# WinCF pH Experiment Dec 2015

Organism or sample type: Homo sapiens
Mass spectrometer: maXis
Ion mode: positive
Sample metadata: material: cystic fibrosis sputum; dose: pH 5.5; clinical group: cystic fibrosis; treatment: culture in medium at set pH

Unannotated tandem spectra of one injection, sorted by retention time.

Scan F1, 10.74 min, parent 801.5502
tall: 801.551. medium: 111.044, 122.097, 135.042, 184.074, 185.077, 185.132, 251.118, 264.271, 286.297, 319.177, 350.272, 370.273, 383.300, 414.414, 420.323, 461.306, 519.477, 522.610, 620.590, 620.922, 786.600.

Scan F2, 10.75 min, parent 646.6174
tall: 166.096, 262.250, 264.267, 282.279. medium: 124.083, 133.102, 149.135, 165.085, 165.115, 167.100, 169.122, 212.213, 250.243, 265.270, 283.270, 297.292, 522.609, 602.523, 643.408, 643.607, 644.602, 646.618.

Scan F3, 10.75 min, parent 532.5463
tall: 532.546. medium: 111.119, 133.081, 134.021, 135.114, 148.061, 151.071, 164.082, 175.154, 250.255, 251.130, 264.271, 282.233, 282.271, 399.321, 419.243, 489.396, 528.341, 528.551, 529.551, 530.429, 530.536.

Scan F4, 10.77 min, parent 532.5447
tall: 532.549. medium: 105.069, 119.090, 123.113, 147.078, 152.099, 162.049, 169.132, 175.225, 221.128, 228.148, 240.286, 264.265, 279.230, 299.266, 438.422, 474.370, 490.425, 529.556, 530.381, 530.426, 530.537.

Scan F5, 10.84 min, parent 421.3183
tall: 421.322. medium: 98.075, 100.099, 111.081, 114.066, 124.090, 149.020, 242.247, 252.278, 272.175, 295.119, 346.257, 419.270. short: 134.094, 177.122, 197.105, 233.126, 255.242, 282.133, 283.103, 338.338, 383.291.

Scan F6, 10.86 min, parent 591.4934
tall: 264.266, 591.494. medium: 138.097, 227.128, 228.132, 236.231, 252.270, 265.271, 282.281, 310.214, 310.298, 369.373, 480.363, 480.517, 529.416, 530.432, 531.430, 531.474, 532.478, 547.557, 588.505, 589.445.

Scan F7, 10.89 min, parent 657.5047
tall: 319.223, 657.506. medium: 107.083, 122.101, 132.104, 147.122, 153.167, 191.026, 208.208, 264.241, 280.320, 286.316, 371.350, 377.260, 520.509, 537.536, 618.569, 619.523, 655.574. short: 245.217, 249.177, 447.345.

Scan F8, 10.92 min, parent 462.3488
tall: 119.084, 123.116, 169.122, 416.326, 460.373, 462.352. medium: 124.073, 190.085, 198.223, 201.159, 205.202, 226.215, 228.175, 235.055, 291.114, 367.261, 396.259, 417.298, 426.393, 435.453, 459.469, 460.454.

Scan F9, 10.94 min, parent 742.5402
tall: 164.009, 599.501, 601.518, 602.521, 603.538, 605.548. medium: 120.967, 138.053, 146.984, 166.088, 183.139, 184.071, 195.098, 264.272, 286.308, 305.329, 306.289, 308.289, 546.518, 601.591, 696.458, 725.865.

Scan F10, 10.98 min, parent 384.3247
tall: 384.326. medium: 151.149, 159.114, 218.120, 296.328, 368.384, 382.408, 382.448. short: 107.085, 122.092, 157.104, 158.155, 175.109, 201.099, 247.166, 297.329, 298.310, 325.329, 343.227, 369.400.

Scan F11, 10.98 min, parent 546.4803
tall: 546.479. medium: 109.103, 126.026, 136.020, 149.098, 167.034, 178.132, 193.084, 207.120, 244.135, 267.278, 283.257, 289.169, 355.312, 403.290, 428.426, 505.400, 506.370, 519.576, 543.509, 543.557, 544.422.

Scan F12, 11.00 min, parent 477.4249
tall: 107.006, 121.064, 123.080, 147.119, 176.152, 184.210, 225.104, 228.222, 242.271, 247.131, 256.260, 263.233, 266.279, 273.202, 341.112, 362.062, 419.311, 431.422, 432.343, 462.496, 474.341, 475.388.

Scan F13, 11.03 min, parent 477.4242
tall: 95.082, 111.117, 113.000, 123.122, 124.116, 140.085, 146.998, 163.146, 206.977, 212.171, 240.273, 256.266, 280.256, 294.299, 296.147, 338.331, 401.224, 406.378, 433.324, 470.778, 474.304, 475.354.

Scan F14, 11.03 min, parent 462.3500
tall: 462.347. medium: 91.053, 105.072, 109.102, 111.115, 123.091, 133.106, 147.117, 149.137, 219.102, 227.062, 228.998, 281.282, 285.247, 297.013, 368.331, 393.292, 401.332, 415.206, 459.404, 460.303, 460.380.

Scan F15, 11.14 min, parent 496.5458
tall: 254.283, 494.566, 496.545. medium: 244.262, 268.297, 272.293, 282.315, 478.534. short: 98.099, 237.120, 240.264, 255.284, 258.280, 259.295, 273.299, 300.285, 379.155, 379.434, 422.406, 464.523, 479.539, 494.393.

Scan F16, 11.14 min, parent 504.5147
tall: 504.515. medium: 107.056, 111.113, 122.097, 124.093, 137.132, 160.121, 205.157, 233.160, 235.906, 254.242, 256.304, 268.259, 268.297, 283.291, 322.359, 390.409, 395.394, 397.222, 484.487, 501.354, 502.522.

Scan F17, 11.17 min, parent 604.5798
tall: 604.584. medium: 121.104, 135.114, 148.982, 193.123, 241.276, 263.257, 277.213, 278.260, 284.298, 303.313, 323.308, 379.096, 406.298, 511.262, 518.435, 534.357, 543.433, 545.391, 545.460, 601.567, 602.583.

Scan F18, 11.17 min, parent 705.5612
tall: 184.072. medium: 185.073, 340.293, 605.556, 703.506, 705.555. short: 105.072, 124.089, 137.062, 172.074, 221.078, 287.175, 303.227, 411.258, 414.392, 424.448, 467.540, 489.412, 524.226, 567.426, 702.649, 703.641.

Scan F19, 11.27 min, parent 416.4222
tall: 416.423. medium: 284.298, 373.273. short: 111.117, 119.082, 128.958, 137.131, 145.096, 163.098, 164.120, 193.123, 218.082, 242.070, 278.220, 286.303, 287.306, 289.971, 290.242, 301.139, 399.172, 414.246, 414.364.

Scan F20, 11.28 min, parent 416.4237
tall: 416.422. short: 107.083, 122.098, 123.042, 136.085, 177.132, 181.080, 184.076, 201.110, 243.138, 255.057, 260.236, 273.258, 289.131, 316.736, 317.054, 373.185, 375.203, 378.406, 396.369, 398.180, 413.328.

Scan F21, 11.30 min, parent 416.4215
tall: 416.422. medium: 414.373. short: 97.105, 123.042, 127.034, 127.070, 133.101, 137.019, 150.026, 158.149, 211.098, 223.169, 240.153, 250.251, 277.182, 319.298, 335.284, 337.285, 371.258, 396.412, 414.325, 414.771.

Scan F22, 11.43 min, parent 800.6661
tall: 136.107, 137.129, 138.122, 139.119. medium: 121.083, 132.120, 133.099, 135.111, 137.101, 138.086, 139.070, 140.105, 140.136, 141.086, 141.122, 143.104, 184.098, 607.489, 608.474, 663.554, 665.552, 666.579.

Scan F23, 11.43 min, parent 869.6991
tall: 207.153, 209.136. medium: 150.090, 165.137, 208.138. short: 125.091, 148.129, 167.097, 177.207, 184.104, 201.142, 203.155, 203.179, 204.114, 204.150, 205.136, 206.088, 206.133, 206.154, 207.819, 209.096, 210.136.

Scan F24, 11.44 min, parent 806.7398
tall: 143.113, 144.145. medium: 139.129, 141.133, 144.110, 145.125, 148.120, 184.114. short: 122.100, 139.157, 140.116, 140.145, 145.103, 145.150, 146.094, 146.185, 147.089, 147.120, 149.137, 475.406, 607.537, 663.597.

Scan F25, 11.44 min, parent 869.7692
tall: 207.171, 209.152. medium: 150.100, 165.148, 208.156. short: 107.087, 124.114, 132.131, 149.104, 161.085, 166.135, 201.124, 203.155, 203.161, 204.117, 204.166, 206.142, 206.183, 206.210, 208.235, 211.035, 686.595.

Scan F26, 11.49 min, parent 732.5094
tall: 184.075, 687.444, 688.449. medium: 147.115, 185.074, 186.078, 339.281, 551.334, 606.743, 607.387, 663.458, 680.203, 686.382, 686.439, 689.452, 689.589, 690.482, 729.556, 729.664. short: 135.116, 330.271, 716.635.

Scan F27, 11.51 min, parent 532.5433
tall: 532.548. medium: 121.064, 123.080, 132.104, 135.118, 168.177, 180.178, 182.198, 237.104, 245.024, 254.243, 256.259, 270.319, 295.143, 365.305, 375.255, 392.284, 473.306, 473.431, 488.375, 530.461, 530.560.

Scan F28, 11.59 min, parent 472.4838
tall: 469.544, 470.375, 472.484. medium: 102.056, 116.068, 123.087, 137.101, 162.991, 168.171, 240.156, 240.261, 253.109, 276.145, 296.141, 299.320, 340.318, 341.322, 373.331, 409.288, 429.328, 440.292, 470.547.

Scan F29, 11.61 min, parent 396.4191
tall: 396.422. medium: 128.147, 153.047, 284.291, 298.308, 308.323, 336.362, 394.345. short: 111.115, 122.070, 123.116, 124.088, 130.120, 135.079, 271.170, 273.148, 285.293, 298.332, 312.323, 326.350, 353.162, 371.345.

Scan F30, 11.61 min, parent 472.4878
tall: 469.545, 470.379, 472.487. medium: 116.054, 122.099, 123.085, 193.082, 280.305, 293.173, 298.304, 352.210, 413.224, 454.497, 470.550. short: 98.093, 102.052, 116.073, 215.256, 216.260, 286.320, 358.330, 470.429.

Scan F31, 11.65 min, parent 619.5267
tall: 559.506, 617.514, 619.527. medium: 82.946, 124.083, 149.086, 177.117, 232.893, 246.112, 264.262, 272.323, 282.311, 284.292, 304.267, 324.361, 523.627, 555.563, 557.471, 560.499, 616.584, 617.434, 617.581.

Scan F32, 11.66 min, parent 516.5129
tall: 514.533. medium: 270.312, 513.574. short: 133.104, 136.051, 193.188, 197.080, 236.138, 242.250, 254.244, 254.278, 258.278, 264.266, 264.947, 268.300, 369.352, 375.266, 467.326, 501.462, 514.036, 514.655, 516.512.

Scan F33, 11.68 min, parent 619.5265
tall: 619.527. medium: 109.104, 123.113, 124.085, 125.084, 205.108, 205.188, 248.208, 256.262, 260.237, 324.328, 330.288, 415.162, 487.462, 497.458, 557.459, 558.465, 559.502, 604.593, 617.478, 617.543, 617.695.

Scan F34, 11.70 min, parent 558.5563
tall: 558.558. medium: 123.045, 124.086, 167.080, 181.118, 205.042, 227.053, 233.220, 240.255, 250.245, 269.244, 283.313, 301.291, 316.188, 323.347, 369.354, 427.312, 501.394, 516.515, 555.517, 556.267, 556.579.

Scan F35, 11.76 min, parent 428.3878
tall: 428.387. medium: 105.072, 114.126, 135.111, 149.035, 191.109, 226.952, 234.075, 237.111, 258.192, 262.220, 271.023, 295.116, 297.278, 306.292, 311.290, 313.153, 336.328, 410.364, 426.303, 426.385, 426.467.

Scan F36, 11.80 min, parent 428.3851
tall: 428.385. medium: 170.125, 181.077, 237.152, 263.201, 311.299, 324.366, 338.376, 365.330, 425.465, 426.444. short: 158.157, 197.093, 232.167, 272.289, 301.231, 302.143, 307.251, 325.359, 327.168, 336.362, 390.198.

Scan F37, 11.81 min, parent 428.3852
tall: 428.383. short: 116.076, 135.113, 149.015, 158.967, 183.062, 197.202, 217.075, 226.950, 245.175, 312.293, 317.135, 325.355, 333.179, 334.079, 338.417, 374.217, 385.129, 385.281, 388.256, 399.040, 426.283.

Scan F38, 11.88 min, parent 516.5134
tall: 514.538. medium: 124.085, 141.097, 191.110, 254.251, 256.296, 261.288, 270.315, 282.285, 299.168, 323.249, 460.486, 503.367, 513.571, 516.514. short: 210.159, 268.299, 280.268, 353.155, 373.318, 403.205, 457.283.

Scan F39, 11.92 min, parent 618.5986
tall: 124.087, 125.085, 136.075, 264.265, 286.307, 335.297, 557.533, 559.509, 615.578, 616.520, 616.579, 618.598. medium: 140.064, 262.257, 279.237, 283.328, 309.302, 344.349, 354.261, 369.291, 574.434, 589.633.

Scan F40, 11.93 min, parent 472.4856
tall: 472.485. medium: 437.938. short: 111.079, 156.101, 157.094, 162.051, 163.169, 166.094, 214.218, 258.274, 279.162, 291.194, 301.211, 340.826, 347.134, 403.094, 407.027, 420.329, 468.202, 469.533, 470.308, 470.384.

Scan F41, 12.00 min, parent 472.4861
tall: 472.484. medium: 227.256, 250.021, 291.129, 469.536. short: 109.100, 153.090, 161.088, 172.112, 173.097, 249.117, 273.113, 275.045, 286.305, 320.323, 338.352, 347.997, 370.309, 389.331, 457.365, 470.314, 470.371.

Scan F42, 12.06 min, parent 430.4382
tall: 430.437. medium: 107.089, 123.045, 133.103, 134.068, 136.123, 168.068, 181.086, 194.986, 197.007, 205.207, 218.043, 227.955, 228.932, 233.089, 251.123, 264.189, 311.289, 383.252, 387.247, 387.322, 389.178.

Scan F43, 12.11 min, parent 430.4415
tall: 430.439. medium: 104.993, 105.064, 109.102, 120.985, 131.118, 132.101, 149.093, 153.083, 158.961, 167.093, 173.055, 177.011, 195.142, 240.234, 254.284, 257.151, 271.205, 342.292, 344.233, 428.286, 428.340.

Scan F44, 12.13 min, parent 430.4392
tall: 430.440. medium: 104.991, 125.091, 150.134, 175.086, 197.074, 245.199, 259.138, 361.243, 371.218, 428.341, 428.393. short: 174.033, 224.050, 249.033, 259.074, 277.157, 339.225, 347.335, 390.302, 413.224, 416.403.

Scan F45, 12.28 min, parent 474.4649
tall: 472.488. medium: 109.102, 243.034, 279.123, 438.260, 471.362, 472.331. short: 148.982, 165.018, 232.082, 246.077, 263.270, 287.307, 299.129, 301.136, 303.224, 305.127, 307.190, 370.169, 405.358, 429.352, 471.331.

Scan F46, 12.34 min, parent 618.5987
tall: 264.266, 338.343, 380.313, 615.492, 616.524, 616.558, 618.600. medium: 191.114, 194.113, 249.149, 263.057, 271.226, 283.254, 284.278, 313.174, 313.304, 341.310, 358.340, 363.301, 560.504, 571.369, 586.368.

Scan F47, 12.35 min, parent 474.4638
tall: 472.486. medium: 86.100, 105.074, 107.052, 116.073, 124.083, 165.158, 166.120, 185.132, 193.197, 206.191, 207.123, 214.259, 237.107, 255.035, 261.180, 278.287, 282.174, 295.153, 311.125, 430.309, 450.530.

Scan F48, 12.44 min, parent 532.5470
tall: 532.546. medium: 105.070, 109.100, 121.099, 124.087, 133.086, 149.128, 150.061, 166.098, 207.075, 223.051, 241.104, 263.186, 270.313, 284.289, 284.312, 291.188, 297.254, 305.259, 515.529, 529.548, 530.556.

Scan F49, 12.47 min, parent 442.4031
tall: 442.403. medium: 122.035, 123.040, 136.114, 137.055, 141.016, 148.083, 151.108, 158.966, 164.107, 195.114, 197.029, 199.145, 212.233, 231.212, 237.138, 292.145, 311.178, 352.187, 373.247, 383.261, 395.223.

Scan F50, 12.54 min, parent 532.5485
tall: 532.547. medium: 107.969, 121.066, 125.093, 256.258, 270.316, 284.292, 529.558, 530.539, 530.574. short: 149.026, 176.127, 209.131, 254.287, 266.295, 282.108, 375.328, 388.389, 473.250, 483.343, 504.521, 530.477.

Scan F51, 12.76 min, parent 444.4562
tall: 444.455. medium: 110.034, 124.084, 125.100, 132.099, 229.176, 236.141, 243.101, 243.132, 254.283, 271.199, 301.160, 305.178, 376.206, 377.340, 442.424. short: 209.185, 271.153, 273.140, 335.281, 374.284, 442.351.

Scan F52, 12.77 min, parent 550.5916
tall: 254.282, 282.312, 492.546, 550.592. medium: 226.250, 256.259, 264.264, 266.279, 268.299, 282.280, 284.291, 310.340, 464.522, 493.547, 494.563, 495.574, 507.564, 510.562, 520.573, 534.565, 548.572, 548.620.

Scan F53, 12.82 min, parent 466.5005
tall: 466.501. medium: 171.136, 240.268, 254.284. short: 97.102, 124.084, 128.140, 132.099, 175.031, 226.222, 226.253, 230.251, 244.262, 256.260, 258.276, 280.302, 293.129, 312.323, 314.351, 347.359, 450.523, 464.520.

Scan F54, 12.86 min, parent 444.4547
tall: 444.455. short: 108.079, 113.057, 115.074, 132.106, 133.088, 158.155, 184.980, 220.130, 248.215, 253.137, 271.159, 277.213, 307.231, 309.200, 333.166, 367.420, 375.085, 377.282, 379.192, 406.302, 442.401.

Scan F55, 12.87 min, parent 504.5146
tall: 504.513. medium: 111.116, 124.082, 126.129, 131.036, 133.097, 136.118, 137.131, 141.087, 147.118, 149.130, 176.081, 181.094, 209.191, 220.192, 226.215, 256.250, 256.300, 399.069, 484.486, 501.510, 502.549.

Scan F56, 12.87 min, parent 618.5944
tall: 616.584, 618.595. medium: 115.083, 116.068, 124.090, 125.073, 166.092, 210.112, 264.260, 282.283, 282.296, 293.192, 303.185, 335.336, 342.873, 399.276, 481.497, 515.374, 558.159, 559.500, 569.008, 579.360.

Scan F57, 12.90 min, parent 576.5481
tall: 254.281, 282.312, 520.581, 574.605, 576.553. medium: 122.096, 167.085, 197.082, 247.926, 256.264, 273.229, 296.330, 310.319, 313.324, 347.190, 365.141, 369.064, 375.327, 521.569, 560.486, 573.410, 574.550.

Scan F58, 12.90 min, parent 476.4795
tall: 476.484. medium: 99.094, 110.070, 113.068, 120.985, 121.099, 124.086, 125.131, 165.112, 233.223, 249.152, 254.252, 264.267, 287.316, 293.175, 317.196, 338.335, 344.119, 373.151, 433.122, 473.409, 474.406.

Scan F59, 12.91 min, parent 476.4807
tall: 476.479. medium: 97.103, 109.104, 110.074, 122.096, 124.088, 125.093, 166.097, 206.157, 230.049, 240.272, 249.098, 256.291, 287.158, 292.281, 312.318, 329.136, 335.212, 407.240, 417.246, 429.291, 450.483.

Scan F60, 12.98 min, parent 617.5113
tall: 615.587, 617.509. medium: 119.010, 127.149, 133.086, 189.089, 216.918, 236.227, 256.263, 282.284, 284.285, 340.316, 343.363, 345.363, 351.333, 362.306, 373.316, 467.141, 549.369, 571.528, 614.611, 615.549.

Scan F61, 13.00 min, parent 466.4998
tall: 466.499. medium: 242.244. short: 100.078, 116.106, 138.132, 171.137, 188.142, 228.230, 240.268, 241.275, 242.280, 244.264, 254.285, 257.266, 272.288, 282.308, 305.177, 367.185, 411.102, 450.504, 451.505, 462.304.

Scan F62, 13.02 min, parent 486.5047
tall: 486.506. medium: 152.117. short: 123.118, 124.084, 139.127, 159.119, 161.016, 169.197, 176.064, 178.132, 193.107, 202.102, 227.210, 267.120, 280.181, 317.145, 339.255, 421.323, 483.443, 483.536, 484.203, 484.500.

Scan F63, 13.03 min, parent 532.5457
tall: 532.544. medium: 107.094, 110.074, 118.091, 149.979, 220.146, 237.188, 251.279, 255.122, 269.308, 284.327, 287.317, 299.191, 375.190, 435.336, 445.251, 474.333, 488.482, 527.538, 530.393, 530.428, 530.536.
